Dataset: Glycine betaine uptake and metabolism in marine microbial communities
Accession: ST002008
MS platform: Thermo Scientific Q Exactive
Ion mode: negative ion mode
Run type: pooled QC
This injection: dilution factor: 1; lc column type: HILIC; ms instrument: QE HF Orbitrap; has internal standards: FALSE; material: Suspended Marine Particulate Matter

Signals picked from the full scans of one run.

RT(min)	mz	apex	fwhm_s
8.10	131.0354	4.8e5	5
8.10	134.0350	4.6e5	5
8.10	136.0507	4.4e5	7
8.10	171.0668	4.2e5	4
8.10	148.0508	4.1e5	9
8.10	105.0447	4.0e5	7
8.10	110.0348	4.0e5	8
8.10	111.0553	3.9e5	4
8.10	118.0400	3.7e5	18
8.10	186.0780	3.6e5	12
8.10	81.0446	3.6e5	8
8.10	159.0668	3.3e5	6
8.10	138.0664	3.2e5	5
8.10	157.0512	3.1e5	10
8.10	150.0665	3.1e5	13
8.10	95.0239	2.7e5	5
8.10	107.0240	2.7e5	12
8.10	175.0619	2.5e5	10
8.10	162.0666	2.3e5	16
8.10	133.0510	2.2e5	6
8.10	134.0715	2.2e5	7
8.10	131.0835	2.2e5	14
8.10	108.0193	1.9e5	7
8.10	97.0396	1.8e5	6
8.10	151.0618	1.5e5	17
8.11	165.0187	2.5e5	45
8.11	60.9785	2.5e5	17
8.11	227.9900	2.0e5	6
8.13	72.0079	1.3e5	15
8.13	129.0911	1.2e5	19
8.17	74.9926	4.4e5	42
8.17	80.0106	1.8e5	65
8.17	96.0080	9.2e4	12
8.19	102.0549	1.3e5	48
8.20	116.9275	4.7e5	25
8.22	227.9869	2.2e5	35
8.22	256.2365	1.9e5	20
8.22	180.9574	9.8e4	6
8.23	139.0156	1.6e5	22
8.25	60.9795	7.1e5	5
